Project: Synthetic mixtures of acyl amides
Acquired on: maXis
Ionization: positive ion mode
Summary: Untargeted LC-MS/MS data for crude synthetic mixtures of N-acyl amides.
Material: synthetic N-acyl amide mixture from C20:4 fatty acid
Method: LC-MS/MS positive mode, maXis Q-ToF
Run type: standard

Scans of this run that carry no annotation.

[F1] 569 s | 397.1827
237.1108 100
95.0608 98
112.0864 95
123.0421 91
209.0773 90
163.0753 67
123.0815 66
207.0980 59
169.1712 50
395.2106 46
223.0942 41
267.1217 41
121.0647 39
209.1141 34
144.0812 34
194.0928 33
137.0954 31

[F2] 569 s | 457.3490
457.3501 100
137.0582 7
123.0407 7
144.0801 5
209.0772 5
181.0794 4
195.0994 4
255.1267 4
121.0613 4
455.3321 4
223.0997 3
235.1292 3
135.0788 3
193.0842 3
124.0500 3
261.1238 3
267.1202 3
179.0995 3
139.0721 3
455.2249 3
237.1070 3

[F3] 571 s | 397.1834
123.0424 100
209.0796 71
95.0629 61
207.1006 59
153.0550 48
223.0947 47
395.1986 43
109.1021 38
395.1733 38
177.0908 36
267.1154 35
265.1068 35
112.0880 34
113.0576 33
163.0728 32
237.1157 29
397.1893 28
335.1377 27
133.1018 26
144.0832 26

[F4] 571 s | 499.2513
123.0425 100
237.1078 52
181.0856 51
195.0999 40
121.0631 32
497.2387 30
144.0813 26
499.2566 26
255.1217 25
369.1844 23
125.0218 22
177.0934 22
125.0564 21
209.0774 20
193.0843 18
206.0947 18
239.0874 18
283.1144 18
310.1728 18
137.0583 18
339.1742 17
253.1047 17
295.1566 16
451.3508 16
223.0954 16
191.0663 15
313.1629 15
197.0777 15

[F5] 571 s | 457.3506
457.3492 100
123.0417 16
137.0595 11
144.0808 7
267.1187 7
193.0829 6
181.0827 6
211.0907 6
121.0612 5
209.0777 5
195.1029 5
197.0813 5
223.0973 4
179.1076 4
295.1523 4
455.3281 4
251.1261 3
239.0864 3
325.1572 3
169.0435 3
251.0957 3
119.0863 3
221.1178 3
107.0864 3
137.0985 3

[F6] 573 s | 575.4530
575.4515 100
573.4115 4
123.0418 3
181.0845 2
121.1013 2
177.0889 2
573.3032 2
137.0582 2
165.0886 1
193.0823 1
179.0656 1
197.0824 1
121.0651 1
235.1319 1
271.1173 1
144.0868 1
329.1540 1
341.1794 1
211.0912 1
195.1024 1
275.1642 1
447.3436 1
189.1262 1
301.1448 1
335.1841 1
166.0931 1
288.2440 1

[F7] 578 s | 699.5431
699.5424 100
697.5192 3
181.0830 2
696.5162 1
697.4167 1
237.1104 1
661.4415 1
123.0407 1
144.0798 1
211.0903 1
197.0800 1
241.1961 1
681.5445 1
221.1138 1
223.0957 1
337.1609 1
599.4559 1
662.4421 1
193.0801 1
255.1216 1
545.4144 1
157.1006 1
209.0819 1
239.0932 1

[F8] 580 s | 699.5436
699.5430 100
697.5270 11
696.5134 8
547.4277 3
209.0780 3
123.0410 3
243.1752 2
697.4281 2
661.4514 2
369.1902 2
121.1009 2
662.4474 2
309.1671 1
505.3718 1
137.0590 1
253.1449 1
325.1657 1
197.0795 1
681.5247 1
121.0661 1
383.2141 1
697.3344 1
193.0851 1
251.0883 1
223.0892 1
181.0835 1
339.1912 1
253.1039 1

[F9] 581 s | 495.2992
495.3002 100
493.2381 7
123.0399 6
181.0816 6
121.0621 5
307.1517 5
267.1209 5
137.0582 5
209.0771 5
251.1288 5
179.0683 4
493.3505 4
493.4574 4
295.1180 4
163.0719 4
193.0827 3
493.3184 3
237.1126 3
265.1090 3
492.3184 3
221.1172 3
291.1586 3
309.1696 3
107.0876 3
179.1071 3
109.1010 3
277.1428 3
113.0599 3

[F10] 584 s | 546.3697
410.3037 100
510.3931 82
314.2103 31
511.3958 29
411.3085 28
384.2888 21
512.4006 7
315.2132 6

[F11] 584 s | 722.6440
722.6461 100
121.0648 57
430.3671 42
138.0906 8
431.3701 8
719.6321 7
344.2932 5
123.0427 5
685.4430 5
381.1992 4
183.0661 3
255.1229 3
432.3768 3
323.1454 3
719.5040 3
122.0651 3
719.5419 3
691.4632 3
164.0779 3
335.1524 3
379.1826 3
345.3002 3
181.0837 3
193.0821 3
149.0954 3
720.6068 3
267.1121 2
139.0945 2

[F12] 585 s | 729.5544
729.5536 100
123.0427 4
144.0802 3
727.5299 3
197.0803 3
699.5417 3
137.0597 3
727.4329 3
691.4602 2
341.2067 2
209.0810 2
692.4557 2
451.3288 2
237.1082 2
726.5106 2
697.5203 2
121.0639 2
179.0668 2
181.0802 2
329.1601 2
659.4394 2
373.2358 2
165.0532 2
283.2053 2
295.1519 2
385.1765 2
693.4689 2
700.5485 2

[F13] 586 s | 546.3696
410.3039 100
510.3930 98
511.3965 34
314.2099 33
411.3077 24
512.3984 10
543.4407 8
344.2566 6
544.4185 5
123.0411 5
315.2155 5

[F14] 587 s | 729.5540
729.5530 100
727.4316 10
237.1080 9
123.0402 8
355.1900 8
428.3151 8
144.0799 6
727.5466 6
691.4503 6
195.0998 5
692.4536 5
727.6287 5
109.1017 5
209.0804 5
153.0527 5
279.1200 5
726.6833 4
121.0644 4
171.1192 4
373.2296 4
197.0824 4
695.5239 4
163.0687 4
199.1468 4
181.0829 4
369.1940 4
255.1277 4
223.0938 4

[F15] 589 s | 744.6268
744.6255 100
181.0845 4
209.0777 4
137.0559 4
121.0635 3
195.1011 3
742.5020 3
373.2336 3
171.1167 2
144.0805 2
135.0804 2
123.0403 2
355.2271 2
237.1107 2
338.2081 2
177.0883 2
399.1953 2
741.4474 2
309.1469 2
329.1617 2
279.1212 2
223.1506 2
367.1719 2
211.0968 2
742.5615 2
295.1491 2
323.1485 2
349.2185 2

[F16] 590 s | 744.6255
744.6263 100
123.0413 4
373.2333 3
197.0786 3
283.2108 3
144.0811 3
179.0697 3
209.0736 3
442.2980 2
237.1133 2
241.1939 2
137.0590 2
742.5067 2
195.0975 2
375.3426 2
358.3071 2
371.3044 2
741.5328 2
251.0905 2
251.1248 2
389.3121 2
147.0838 2
181.0829 2
741.4241 2
367.1729 2
307.1483 2
395.2054 2
385.1869 2

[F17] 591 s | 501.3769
501.3775 100
123.0400 7
197.0797 5
179.0693 4
181.0808 3
499.2442 3
255.1216 3
209.0846 3
137.0564 3
499.3726 3
193.0835 2
253.1073 2
309.1682 2
121.0618 2
144.0810 2
277.1379 2
313.1632 2
305.1575 2
237.1057 2
207.1043 2
295.1575 2
253.1432 2
215.1832 2
425.2069 2
195.1044 2
239.0900 2

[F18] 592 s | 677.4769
373.2356 100
677.4790 99
338.3423 26
374.2384 24
144.0819 15
341.2077 15
358.3133 12
375.3384 11
373.3244 10
339.3477 10
675.5245 9
389.3196 9
675.4675 8
197.0785 8
123.0422 8
303.2286 7
193.0844 7
355.2197 7
376.3573 7
321.3174 6
283.2062 6
137.0582 6
255.1221 6
337.1794 6
645.4524 6
95.0876 6
675.3638 6
251.1251 5

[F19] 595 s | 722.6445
722.6439 100
121.0647 59
430.3693 36
431.3707 14
122.0672 6
138.0911 5

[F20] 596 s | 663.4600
663.4647 100
661.4389 8
661.4115 8
359.2186 8
123.0406 6
209.0811 6
660.4273 5
237.1130 5
329.1584 4
255.1178 4
351.1438 4
660.5229 4
109.1008 4
361.1785 4
309.1303 4
323.1486 4
203.1785 3
307.1518 3
181.0837 3
327.2287 3
149.1310 3
265.1042 3
360.2195 3
239.1225 3
311.1476 3
293.1308 3
661.3320 3
235.1325 3

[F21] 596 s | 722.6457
722.6450 100
121.0646 66
430.3693 40
431.3735 12
138.0913 9
122.0685 5

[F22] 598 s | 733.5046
697.5275 100
698.5319 48
733.5045 31
699.5347 13
584.4307 11
585.4337 5

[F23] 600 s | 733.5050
697.5276 100
698.5306 50
733.5051 31
699.5308 13
584.4294 6

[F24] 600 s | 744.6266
744.6249 100
144.0814 2
237.1073 1
181.0840 1
121.0653 1
123.0425 1
235.1270 1
373.2365 1
673.4428 1
253.1417 1
309.1303 1
251.0876 1
341.2162 1
325.1578 1
311.1479 1
399.1970 1
253.1066 1
742.6353 1
742.5493 1
709.4219 1
323.1484 1
267.1279 1
329.1535 1
742.5008 1
149.1294 1
741.4980 1
179.0663 1
195.1008 1

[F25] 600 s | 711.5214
375.3384 100
358.3119 94
371.3066 51
283.2058 51
711.5204 48
389.3179 46
657.5328 44
425.2976 35
708.4929 31
354.2809 31
376.3416 28
408.2643 25
372.2946 23
359.3118 22
675.5502 20
241.1963 18
209.0791 18
441.3485 18
157.1022 17
427.2882 17
199.1500 17
237.1107 16
390.3170 15
119.0865 14
193.0840 14
329.1562 14
426.3000 14
137.0576 14

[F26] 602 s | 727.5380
727.5382 100
395.3047 8
441.3090 7
396.2955 4
724.6512 2
442.3138 2
121.0650 1
424.2841 1
725.6617 1
432.3774 1
431.3694 1
723.6426 1
237.1095 1
123.0423 1
397.3052 1
423.3019 1

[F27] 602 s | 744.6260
744.6255 100
123.0397 2
209.0785 1
742.4950 1
373.2398 1
295.1493 1
144.0799 1
709.4211 1
195.0967 1
181.0860 1
741.5540 1
438.2642 1
351.1793 1
441.2802 1
301.2199 1
358.3121 1
223.0977 1
742.6650 1
121.0617 1
673.4487 1
235.1308 1
356.2252 1
124.0495 1
369.1911 1
741.6749 1
205.1171 1
251.0882 1
255.1213 1

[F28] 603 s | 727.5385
727.5382 100
395.3034 10
441.3104 8
396.2949 4
724.6522 3
442.3090 2
424.2847 1
121.0646 1
397.2916 1
123.0420 1
725.6635 1
697.5256 1
723.6475 1
237.1118 1
327.2310 1
432.3769 1
387.2119 1
431.3722 1
122.0685 1

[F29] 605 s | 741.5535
741.5529 100
409.3187 11
410.3099 5
455.3260 5
722.6391 3
456.3338 2
121.0644 2
349.2104 2
723.6482 2
411.3165 2
438.2624 1
363.1894 1
645.4483 1
438.2987 1
255.1202 1
137.0564 1
738.5063 1
153.0528 1
123.0410 1
439.2639 1
739.5001 1
430.3728 1
739.5895 1
646.4542 1
267.1229 1
385.1789 1
133.0993 1
283.2054 1

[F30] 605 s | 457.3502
457.3505 100
123.0419 13
197.0786 6
255.1207 6
209.0775 5
311.1466 5
165.0532 4
137.0569 4
177.0877 4
267.1208 4
237.1102 3
325.1251 3
164.0813 3
144.0848 3
253.1057 3
183.0643 3
121.0640 3
295.1507 3
225.0711 2
155.0731 2
325.1617 2
179.1073 2
193.0863 2
296.1587 2
182.0901 2
138.0718 2

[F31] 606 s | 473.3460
473.3450 100
471.3325 8
123.0414 4
181.0856 3
137.0567 3
193.0839 3
457.3106 2
153.0488 2
267.1164 2
209.0768 2
210.0826 2
281.1330 2
415.2419 2
221.1983 2
251.1231 2

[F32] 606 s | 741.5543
741.5537 100
409.3190 12
410.3099 5
455.3243 5
456.3276 1
411.3091 1
722.6428 1
121.0644 1

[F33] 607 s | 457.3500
457.3492 100
144.0809 7
123.0412 5
267.1180 4
137.0581 4
165.0528 4
455.2290 4
455.3324 4
455.2581 4
121.0641 4
181.0853 4
197.0813 3
195.1001 2
179.0703 2
210.0864 2
265.1417 2
223.0922 2
251.1285 2
163.0754 2
106.0491 2
269.1396 2
249.1128 2
209.0780 2

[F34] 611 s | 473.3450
473.3460 100
471.3310 7
209.0795 4
123.0428 3
197.0777 3
267.1232 3
417.2542 3
471.2883 2
237.1083 2
239.1274 2
255.1206 2
235.1276 2
253.1090 2
329.1586 2

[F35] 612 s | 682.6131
376.3585 100
88.1128 50
341.2094 39
378.3739 37
377.3644 31
645.4476 24
679.4855 24
123.0425 19
181.0832 18
137.0568 17
198.1876 15
197.0819 15
282.2780 14
223.0943 14
226.2156 13
289.2524 12
381.1897 12
379.1793 12
212.2021 12
240.2366 11
293.1385 11
323.1467 11
254.2492 11
337.1650 11
235.1333 11
680.4916 11
255.1194 10
377.1900 10

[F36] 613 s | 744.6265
744.6271 100
677.4814 1
123.0434 1
742.5106 1
255.1229 1
88.1119 1
209.0781 1
197.0765 1
741.5756 1
137.0582 1
283.2063 1

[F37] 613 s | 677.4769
677.4758 100
373.2362 95
153.0533 40
374.2383 19
327.2283 17
328.2344 5
123.0405 4

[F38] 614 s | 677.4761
373.2363 100
677.4764 96
153.0522 43
374.2378 22
327.2314 19
154.0574 4

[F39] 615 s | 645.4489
645.4503 100
341.2088 64
342.2146 12
643.5236 9
123.0413 7
181.0826 7
643.4929 6
643.5997 5
197.0800 5
323.1518 4
341.1585 4
343.2220 4
209.0741 4
614.4576 4
195.1009 4
327.2277 4
237.1088 3
310.2173 3
193.0855 3
642.5710 3
329.1610 3
235.1359 3
267.1215 3
443.2356 3
323.1968 3
385.1817 3

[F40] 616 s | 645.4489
645.4500 100
341.2091 78
342.2125 22
643.4893 9
643.5322 7
343.2190 6
327.2333 5
643.6090 5
123.0420 5
255.1191 4
181.0835 3
209.0782 3
323.1930 3

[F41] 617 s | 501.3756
501.3766 100
123.0424 7
195.0982 4
197.0789 4
311.1502 3
181.0818 3
499.3657 3
251.1297 3
235.1322 3
209.0788 2
137.0584 2
499.2221 2
499.2603 2
138.0643 2
253.1450 2
283.1191 2
295.1532 2
179.0702 2
223.0942 2
499.2947 2
293.1743 2
237.1119 2
267.1193 2
139.0735 1
177.0843 1
317.2083 1
151.0741 1

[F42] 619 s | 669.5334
669.5339 100
349.2126 3
363.1854 2
123.0407 2
309.1733 1
253.1075 1
137.0576 1
209.0762 1
667.3907 1
309.1336 1
369.1885 1
267.1241 1
281.1371 1
181.0848 1
351.1782 1
165.0540 1
197.0789 1
255.1227 1
179.1053 1
353.1575 1
237.1109 1
295.1500 1
666.4926 1
251.0914 1
235.1243 1
201.1662 1
351.2172 1
311.1483 1

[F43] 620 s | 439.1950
123.0417 100
437.2234 86
177.0893 59
267.1171 57
209.0809 55
121.0639 48
237.1083 47
195.0967 40
251.1229 37
181.0838 35
277.1406 32
221.1128 30
179.1035 29
253.1080 27
279.1154 25
207.0999 25
265.1044 25
197.0821 25
235.1274 25
239.0580 24
205.0851 24
149.1294 23
365.1582 23
379.2073 23
137.0552 22
251.0879 22
381.1892 22
193.0820 21

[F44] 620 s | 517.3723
517.3718 100
515.4436 13
515.3556 10
137.0561 5
123.0409 5
237.1101 4
515.3077 3
251.1254 3
515.2609 3
277.1432 2
195.1006 2
209.0822 2
183.0633 2
255.1203 2
193.0833 2
253.1415 2
329.1595 2
295.1482 2
459.4172 2
236.1314 1
514.2803 1
197.0812 1
325.1678 1
253.1010 1

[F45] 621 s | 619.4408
619.4391 100
540.0054 6
616.5058 4
617.4514 4
617.4064 3
123.0414 3
137.0589 3
410.3019 3
329.1575 3
197.0794 2
558.0140 2
550.4209 2
617.5599 2
477.9832 2
131.0847 2
475.9965 2
279.1203 2
283.1131 2
109.1025 2
223.0915 2
413.9785 2
193.0885 2
587.4117 2
415.9659 2
153.0537 2
351.1396 1
617.3142 1
253.1045 1

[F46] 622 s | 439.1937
193.0830 100
209.0817 92
223.0944 87
123.0417 82
237.1096 69
437.2208 66
121.0629 56
179.0720 56
437.2607 53
221.1165 53
165.0547 51
251.0886 51
251.1247 49
179.1039 49
181.0841 47
253.1427 40
225.1129 40
253.1076 40
295.1502 40
379.2025 39
211.0939 38
121.1006 37
183.0619 37
267.1190 35
279.1563 34
281.1320 33
137.0555 30
265.1051 30

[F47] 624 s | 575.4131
575.4124 100
573.4837 5
573.4331 3
123.0404 3
181.0844 3
195.1010 3
193.0878 2
573.3658 2
237.1111 2
197.0774 2
137.0567 2
573.3183 2
253.1433 2
209.0799 1
573.2769 1
251.1210 1
191.0685 1
323.1527 1
223.0972 1
221.1155 1
213.1662 1
329.1543 1
515.4449 1
249.1443 1
321.1732 1
572.4216 1
349.1618 1

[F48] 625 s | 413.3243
413.3244 100
209.0773 9
123.0418 7
411.2011 7
179.1032 6
223.1004 5
181.0861 5
283.1158 5
179.0669 5
224.1000 3
249.1129 3
177.1273 3
183.0620 3
197.0804 3
137.0575 2
191.0686 2
217.1015 2
151.0394 2
221.1157 2
235.1311 2
267.1227 2

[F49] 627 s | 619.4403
619.4401 100
540.0071 5
617.4260 4
329.1584 4
255.1223 3
617.4741 3
558.0141 3
617.5040 3
123.0409 3
477.9909 3
617.3463 3
193.0842 2
209.0768 2
195.1005 2
137.0576 2
197.0831 2
347.2187 2
616.5134 2
307.1469 2
335.1796 2
295.1519 2
181.0818 2
616.4653 1
163.0739 1
237.1469 1
279.1898 1
235.1341 1
275.1615 1

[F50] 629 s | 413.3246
413.3237 100
209.0786 11
123.0409 7
223.0928 5
183.0583 4
251.1262 4
195.1026 3
217.1066 3
179.0684 3
211.0920 3
411.2709 3
167.0712 3
295.1536 2
255.1244 2
237.1124 2
251.0908 2
165.0546 2
267.1239 2

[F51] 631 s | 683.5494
683.5497 100
